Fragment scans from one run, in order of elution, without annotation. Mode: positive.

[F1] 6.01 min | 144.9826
<peak_mz>121.935 121.965 144.979</peak_mz>
<ab>0.19 1.00 0.73</ab>

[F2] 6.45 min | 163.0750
<peak_mz>105.034 163.075</peak_mz>
<ab>0.18 1.00</ab>

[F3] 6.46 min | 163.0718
<peak_mz>105.031 106.037 163.073</peak_mz>
<ab>0.22 0.15 1.00</ab>

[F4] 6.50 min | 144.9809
<peak_mz>103.955 121.963 131.959 144.979</peak_mz>
<ab>0.22 0.45 0.05 1.00</ab>

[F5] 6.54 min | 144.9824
<peak_mz>103.945 121.966 122.942 131.958 144.981</peak_mz>
<ab>0.10 0.28 0.15 0.05 1.00</ab>

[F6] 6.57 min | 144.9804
<peak_mz>103.940 121.918 121.964 122.957 131.967 144.984</peak_mz>
<ab>0.08 0.04 1.00 0.05 0.12 0.89</ab>

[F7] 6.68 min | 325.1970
<peak_mz>275.166 323.253 325.199</peak_mz>
<ab>0.04 0.04 1.00</ab>

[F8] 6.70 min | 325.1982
<peak_mz>95.084 149.048 177.057 265.244 266.253 267.256 269.133 308.208 323.202 325.194</peak_mz>
<ab>0.17 0.17 0.14 0.08 0.10 0.11 0.11 0.10 0.16 1.00</ab>

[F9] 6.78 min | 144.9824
<peak_mz>103.957 121.965 131.954 144.981</peak_mz>
<ab>0.09 1.00 0.11 0.90</ab>

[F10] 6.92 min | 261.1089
<peak_mz>260.125 260.974 261.050 261.109 261.165</peak_mz>
<ab>0.03 0.02 0.12 1.00 0.05</ab>

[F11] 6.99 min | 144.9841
<peak_mz>121.967 131.949</peak_mz>
<ab>1.00 0.11</ab>

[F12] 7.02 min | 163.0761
<peak_mz>105.034 163.075</peak_mz>
<ab>0.28 1.00</ab>

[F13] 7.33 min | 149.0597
<peak_mz>105.034 149.061</peak_mz>
<ab>0.12 1.00</ab>

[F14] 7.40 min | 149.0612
<peak_mz>105.011 105.036 149.062</peak_mz>
<ab>0.07 0.16 1.00</ab>

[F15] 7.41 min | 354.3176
<peak_mz>99.055 131.080 135.084 163.124 222.052 226.953 331.301 332.190 349.339 350.341</peak_mz>
<ab>0.55 0.42 0.55 0.50 0.48 0.39 1.00 0.37 0.35 0.35</ab>

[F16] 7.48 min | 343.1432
<peak_mz>105.016 105.033 162.059 163.048 163.073 163.943 164.076</peak_mz>
<ab>0.08 0.16 0.05 0.10 1.00 0.05 0.09</ab>

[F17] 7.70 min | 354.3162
<peak_mz>135.069 155.130 226.912 313.290 314.294 316.197 331.301 332.308 333.229 354.311</peak_mz>
<ab>0.19 0.23 0.19 0.36 0.26 0.23 0.83 0.44 0.17 1.00</ab>

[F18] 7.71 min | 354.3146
<peak_mz>93.037 96.082 117.074 314.294 331.299 333.203 333.311 352.153 352.203 354.312</peak_mz>
<ab>0.09 0.09 0.13 0.11 0.69 0.11 0.07 0.08 0.07 1.00</ab>

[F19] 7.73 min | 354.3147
<peak_mz>139.092 147.074 222.044 300.258 313.291 331.298 332.241 332.299 333.276 354.317</peak_mz>
<ab>0.10 0.11 0.35 0.14 0.15 1.00 0.14 0.24 0.11 0.96</ab>

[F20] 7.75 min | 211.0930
<peak_mz>105.029 106.033 137.101 148.999 149.059 151.113 211.093</peak_mz>
<ab>0.26 0.19 0.12 0.15 1.00 0.27 0.61</ab>

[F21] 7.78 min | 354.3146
<peak_mz>147.085 157.122 216.926 285.032 331.299 331.795 332.260 332.311 349.273 354.314</peak_mz>
<ab>0.12 0.12 0.12 0.10 1.00 0.14 0.11 0.32 0.15 0.60</ab>

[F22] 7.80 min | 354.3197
<peak_mz>77.002 99.066 181.192 183.205 313.282 331.232 331.305 332.213 332.298 352.361</peak_mz>
<ab>0.13 0.21 0.11 0.12 0.18 0.21 1.00 0.11 0.26 0.13</ab>

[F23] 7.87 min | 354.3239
<peak_mz>95.021 149.092 233.240 313.265 313.305 331.303 332.276 332.312 349.304 354.323</peak_mz>
<ab>0.08 0.08 0.10 0.07 0.14 0.44 0.11 0.18 0.13 1.00</ab>

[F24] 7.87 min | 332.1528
<peak_mz>149.019 149.061 150.064 151.065 227.198</peak_mz>
<ab>0.10 1.00 0.25 0.10 0.11</ab>

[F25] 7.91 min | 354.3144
<peak_mz>83.088 177.127 216.920 222.043 273.210 312.969 314.287 331.306 332.311 350.319</peak_mz>
<ab>0.14 0.15 0.14 0.24 0.16 0.16 0.13 1.00 0.26 0.14</ab>

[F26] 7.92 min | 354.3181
<peak_mz>117.069 121.075 195.207 313.173 313.288 313.314 331.297 332.302 333.310 354.315</peak_mz>
<ab>0.13 0.21 0.19 0.14 0.28 0.21 1.00 0.27 0.13 0.87</ab>

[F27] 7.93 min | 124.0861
<peak_mz>123.088 123.965 124.053 124.087</peak_mz>
<ab>0.07 0.13 0.07 1.00</ab>

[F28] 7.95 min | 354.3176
<peak_mz>95.013 101.039 133.095 216.898 217.082 313.277 331.301 332.311 333.321 354.319</peak_mz>
<ab>0.09 0.08 0.10 0.08 0.09 0.14 0.89 0.38 0.10 1.00</ab>

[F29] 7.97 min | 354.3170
<peak_mz>111.064 117.074 149.096 295.282 313.281 331.185 331.303 332.292 349.315 354.316</peak_mz>
<ab>0.05 0.05 0.06 0.07 0.06 0.07 0.46 0.29 0.06 1.00</ab>

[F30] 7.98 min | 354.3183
<peak_mz>99.065 313.292 329.286 331.227 331.299 332.281 332.310 333.321 349.298 354.316</peak_mz>
<ab>0.14 0.30 0.17 0.14 0.73 0.26 0.38 0.13 0.15 1.00</ab>

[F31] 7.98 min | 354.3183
<peak_mz>112.119 117.071 131.088 135.091 230.141 313.287 331.249 331.304 332.306 354.314</peak_mz>
<ab>0.09 0.12 0.09 0.08 0.08 0.19 0.09 0.63 0.21 1.00</ab>

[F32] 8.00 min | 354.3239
<peak_mz>90.981 158.961 188.958 306.983 313.283 313.309 331.255 331.302 333.296 354.321</peak_mz>
<ab>0.14 0.11 0.09 0.16 0.09 0.16 0.16 0.70 0.11 1.00</ab>

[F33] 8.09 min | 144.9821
<peak_mz>103.902 103.957 121.939 121.965 123.980 131.956 132.964 144.981</peak_mz>
<ab>0.05 0.10 0.22 0.69 0.04 0.10 0.07 1.00</ab>

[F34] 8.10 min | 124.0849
<peak_mz>91.677 97.078 124.087</peak_mz>
<ab>0.08 0.13 1.00</ab>

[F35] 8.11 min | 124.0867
<peak_mz>123.095 123.961 124.023 124.045 124.086 124.160</peak_mz>
<ab>0.14 0.23 0.10 0.08 1.00 0.02</ab>

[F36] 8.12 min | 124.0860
<peak_mz>123.054 123.960 124.032 124.055 124.086</peak_mz>
<ab>0.05 0.16 0.11 0.05 1.00</ab>

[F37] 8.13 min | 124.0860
<peak_mz>84.048 124.086</peak_mz>
<ab>0.07 1.00</ab>

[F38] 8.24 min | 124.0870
<peak_mz>123.031 123.094 123.956 123.979 124.060 124.087</peak_mz>
<ab>0.11 0.18 0.21 0.03 0.10 1.00</ab>

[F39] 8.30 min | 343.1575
<peak_mz>105.032 163.023 163.076 164.006 164.076 186.964 226.913 283.179 341.197 341.281</peak_mz>
<ab>0.06 0.07 1.00 0.06 0.18 0.06 0.05 0.08 0.06 0.05</ab>

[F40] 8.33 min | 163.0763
<peak_mz>105.034 163.077</peak_mz>
<ab>0.51 1.00</ab>

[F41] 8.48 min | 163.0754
<peak_mz>105.023 163.074</peak_mz>
<ab>0.33 1.00</ab>

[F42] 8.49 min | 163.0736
<peak_mz>105.034</peak_mz>
<ab>1.00</ab>

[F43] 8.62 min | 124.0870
<peak_mz>123.066 123.093 123.908 123.963 124.043 124.063 124.086 124.156</peak_mz>
<ab>0.02 0.02 0.03 0.04 0.06 0.14 1.00 0.01</ab>

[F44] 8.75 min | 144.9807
<peak_mz>90.956 103.949 121.931 121.965 131.960 144.979</peak_mz>
<ab>0.12 0.30 0.11 0.72 0.24 1.00</ab>

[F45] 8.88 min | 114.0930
<peak_mz>114.060 114.091</peak_mz>
<ab>0.15 1.00</ab>

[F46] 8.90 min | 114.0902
<peak_mz>113.074 114.091</peak_mz>
<ab>0.11 1.00</ab>

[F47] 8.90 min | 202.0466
<peak_mz>200.949 200.965 202.052 202.104</peak_mz>
<ab>0.10 0.11 1.00 0.14</ab>

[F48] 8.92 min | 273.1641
<peak_mz>271.296 273.164</peak_mz>
<ab>0.22 1.00</ab>

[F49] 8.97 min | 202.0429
<peak_mz>160.102 197.137</peak_mz>
<ab>1.00 0.39</ab>

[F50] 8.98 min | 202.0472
<peak_mz>174.051 184.116 202.049</peak_mz>
<ab>0.11 0.11 1.00</ab>

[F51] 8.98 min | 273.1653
<peak_mz>202.773 254.265 271.127 273.165</peak_mz>
<ab>0.11 0.15 0.11 1.00</ab>

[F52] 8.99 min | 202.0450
<peak_mz>87.027 134.062 196.946 202.048</peak_mz>
<ab>0.11 0.13 0.08 1.00</ab>

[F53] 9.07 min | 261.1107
<peak_mz>261.037 261.110</peak_mz>
<ab>0.03 1.00</ab>

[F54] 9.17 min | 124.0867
<peak_mz>82.944 124.087</peak_mz>
<ab>0.03 1.00</ab>

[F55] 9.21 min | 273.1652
<peak_mz>193.152 215.116 273.169</peak_mz>
<ab>0.09 0.06 1.00</ab>

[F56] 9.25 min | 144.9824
<peak_mz>103.954 121.966 132.963 144.981</peak_mz>
<ab>0.13 0.87 0.04 1.00</ab>

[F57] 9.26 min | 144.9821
<peak_mz>98.099 103.954 121.966 123.962 131.938 131.965 144.981</peak_mz>
<ab>0.10 0.19 0.89 0.13 0.10 0.14 1.00</ab>

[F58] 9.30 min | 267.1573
<peak_mz>90.966 109.040 126.068 169.049 241.122 249.150</peak_mz>
<ab>0.59 0.45 0.31 0.44 0.32 1.00</ab>

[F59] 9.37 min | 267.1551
<peak_mz>82.951 101.052 167.066 249.148 251.174 251.242 267.153</peak_mz>
<ab>0.08 0.11 0.12 0.10 0.10 0.04 1.00</ab>

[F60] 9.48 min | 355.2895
<peak_mz>222.051 285.069 305.008 353.215 353.268</peak_mz>
<ab>0.20 1.00 0.42 0.58 0.87</ab>

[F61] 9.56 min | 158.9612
<peak_mz>90.974</peak_mz>
<ab>1.00</ab>

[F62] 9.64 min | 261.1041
<peak_mz>260.139 261.028 261.067 261.107</peak_mz>
<ab>0.05 0.05 0.26 1.00</ab>

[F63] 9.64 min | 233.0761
<peak_mz>186.013 190.904 200.112 208.913 233.078</peak_mz>
<ab>0.03 0.04 0.04 0.02 1.00</ab>

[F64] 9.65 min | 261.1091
<peak_mz>226.143 256.105 261.108</peak_mz>
<ab>0.06 0.07 1.00</ab>

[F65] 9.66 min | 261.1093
<peak_mz>91.134 107.188 226.519 259.131 261.107</peak_mz>
<ab>0.03 0.07 0.09 0.08 1.00</ab>

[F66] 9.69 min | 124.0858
<peak_mz>123.943 123.963 124.033 124.055 124.087</peak_mz>
<ab>0.06 0.04 0.04 0.10 1.00</ab>

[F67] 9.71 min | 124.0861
<peak_mz>123.067 123.961 124.027 124.083</peak_mz>
<ab>0.06 0.16 0.10 1.00</ab>

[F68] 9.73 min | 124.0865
<peak_mz>123.050 123.093 123.966 124.087</peak_mz>
<ab>0.08 0.05 0.31 1.00</ab>

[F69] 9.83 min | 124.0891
<peak_mz>84.046 124.089</peak_mz>
<ab>0.10 1.00</ab>

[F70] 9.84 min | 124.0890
<peak_mz>123.955 123.974 124.069 124.090</peak_mz>
<ab>0.02 0.02 0.13 1.00</ab>

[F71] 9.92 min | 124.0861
<peak_mz>105.953 124.084</peak_mz>
<ab>0.10 1.00</ab>

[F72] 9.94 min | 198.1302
<peak_mz>91.055 115.122 170.951</peak_mz>
<ab>1.00 0.27 0.07</ab>

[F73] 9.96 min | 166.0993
<peak_mz>84.938 84.959 100.998 105.029 125.981 138.993 143.977 143.999 162.009 166.098</peak_mz>
<ab>0.27 0.37 0.14 0.17 0.24 0.28 0.20 1.00 0.79 0.31</ab>

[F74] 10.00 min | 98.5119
<peak_mz>86.999 95.513 96.004 98.513</peak_mz>
<ab>0.14 0.20 0.12 1.00</ab>

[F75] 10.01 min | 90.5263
<peak_mz>87.000 87.506</peak_mz>
<ab>1.00 0.36</ab>

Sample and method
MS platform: maXis
Sample: run type: blank; method: reverse phase C18, positive ESI, maXis II
Title: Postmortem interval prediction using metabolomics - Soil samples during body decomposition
